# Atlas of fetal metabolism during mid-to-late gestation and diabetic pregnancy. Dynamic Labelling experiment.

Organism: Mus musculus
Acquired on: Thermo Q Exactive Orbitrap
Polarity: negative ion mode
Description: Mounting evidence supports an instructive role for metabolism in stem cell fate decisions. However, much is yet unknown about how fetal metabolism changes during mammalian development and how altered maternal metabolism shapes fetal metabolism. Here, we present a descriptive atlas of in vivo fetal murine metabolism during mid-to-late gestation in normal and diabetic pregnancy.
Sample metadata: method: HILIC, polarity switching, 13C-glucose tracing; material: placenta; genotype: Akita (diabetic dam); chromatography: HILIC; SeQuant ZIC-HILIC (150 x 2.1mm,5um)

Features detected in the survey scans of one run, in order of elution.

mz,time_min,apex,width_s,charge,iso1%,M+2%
146.0538,20.05,1.2e4,26,-,-,-
166.0459,20.05,1.2e4,23,-,-,-
169.0605,20.05,1.2e4,23,-,-,-
136.9477,20.16,3.2e4,409,-,-,-
255.0990,20.16,1.2e4,78,-,-,-
492.8337,20.27,2.2e4,330,-,-,-
118.0076,20.32,2.1e5,456,-,-,-
630.7763,20.32,2.9e4,327,-,-,-
196.0613,20.32,1.4e4,69,-,-,-
164.0645,20.32,1.2e4,33,-,-,-
219.0511,20.32,1.2e4,33,-,-,-
107.0365,20.32,1.1e4,49,-,-,-
410.8840,20.38,2.0e4,301,-,-,-
143.0346,20.38,1.7e4,82,-,-,-
169.0505,20.38,1.6e4,140,-,-,-
269.2477,20.38,1.3e4,92,-,-,-
108.0382,20.38,1.3e4,79,-,-,-
507.9610,20.38,1.1e4,30,-,-,-
156.9552,20.43,2.4e4,52,-,-,-
117.0542,20.43,1.2e4,36,-,-,-
251.9462,20.49,4.4e4,376,-,-,-
199.0964,20.49,1.5e4,95,-,-,-
161.0343,20.49,1.1e4,42,-,-,-
332.9076,20.54,2.2e4,251,-,-,-
652.7585,20.54,1.7e4,114,-,-,-
200.9561,20.54,1.5e4,327,-,-,-
518.8164,20.54,1.5e4,36,-,-,-
141.0542,20.54,1.4e4,23,-,-,-
99.0267,20.65,1.3e4,30,-,-,-
566.8384,20.71,4.2e4,311,-,-,-
215.0920,20.71,1.9e4,419,-,-,-
246.0986,20.71,1.5e4,36,-,-,-
199.1327,20.71,1.3e4,59,-,-,-
96.0315,20.71,1.1e4,23,-,-,-
330.9203,20.76,5.7e4,376,-,-,-
173.9685,20.76,2.9e4,327,-,-,-
96.9958,20.76,2.6e4,357,-,-,-
158.0709,20.76,1.5e4,387,-,-,-
97.0280,20.76,1.3e4,56,-,-,-
96.0440,20.76,1.2e4,13,-,-,-
198.9654,20.87,1.7e4,400,-,-,-
88.9866,20.92,2.2e4,261,-,-,-
276.9257,20.92,1.4e4,69,-,-,-
470.8511,20.98,2.2e4,268,-,-,-
175.0246,20.98,1.3e4,43,-,-,-
71.0124,20.98,1.3e4,26,-,-,-
370.8921,21.03,3.6e4,271,-,-,-
242.1030,21.03,1.8e4,301,-,-,-
291.0826,21.03,1.6e4,55,-,-,-
208.0715,21.03,1.4e4,94,-,-,-
276.9310,21.03,1.4e4,13,-,-,-
227.0920,21.03,1.2e4,16,-,-,-
432.8970,21.09,2.3e4,307,-,-,-
192.9101,21.09,1.4e4,49,-,-,-
332.8953,21.14,4.7e4,443,-,-,-
136.9900,21.14,3.4e4,269,-,-,-
156.9552,21.14,2.4e4,82,-,-,-
274.8909,21.14,2.0e4,274,-,-,-
219.0512,21.14,1.6e4,29,-,-,-
148.0138,21.14,1.5e4,65,-,-,-
197.9567,21.14,1.4e4,69,-,-,-
498.7992,21.14,1.3e4,26,-,-,-
216.0514,21.14,1.3e4,45,-,-,-
155.0347,21.14,1.3e4,36,-,-,-
310.9134,21.20,6.1e4,376,-,-,-
448.8694,21.20,4.8e4,271,-,-,-
466.8671,21.20,4.7e4,108,-,-,-
162.9562,21.20,4.3e4,265,-,-,-
562.8546,21.20,3.4e4,85,-,-,-
389.8899,21.20,2.6e4,127,-,-,-
276.9430,21.20,1.6e4,75,-,-,-
436.8678,21.20,1.5e4,59,-,-,-
111.0073,21.25,4.4e4,291,-,-,-
270.8925,21.25,1.9e4,307,-,-,-
232.9482,21.30,3.8e4,291,-,-,-
430.8584,21.30,3.2e4,255,-,-,-
156.0651,21.30,2.4e4,728,-,-,-
484.8777,21.36,1.9e5,95,1,27,20
155.9579,21.36,4.1e4,396,-,-,-
411.0881,21.36,4.0e4,255,-,-,-
409.8965,21.36,2.2e4,222,-,-,-
392.8744,21.36,2.1e4,271,-,-,-
170.0808,21.36,2.0e4,653,-,-,-
233.9355,21.36,1.8e4,320,-,-,-
292.9154,21.41,4.8e4,281,-,-,-
352.8818,21.41,2.9e4,278,-,-,-
76.9810,21.41,2.3e4,330,-,-,-
161.0342,21.41,1.5e4,23,-,-,-
547.9533,21.41,1.4e4,416,-,-,-
388.8904,21.46,9.8e4,248,-,-,-
343.0622,21.46,1.4e4,49,-,-,-
232.9359,21.52,1.4e5,419,-,-,-
526.8464,21.52,3.0e4,261,-,-,-
214.9254,21.52,2.6e4,301,-,-,-
552.7998,21.52,2.5e4,304,-,-,-
447.9944,21.52,1.5e4,274,-,-,-
152.9849,21.57,1.7e4,137,-,-,-
377.8582,21.57,1.7e4,53,-,-,-
518.8167,21.57,1.2e4,26,-,-,-
255.0990,21.63,1.3e4,23,-,-,-
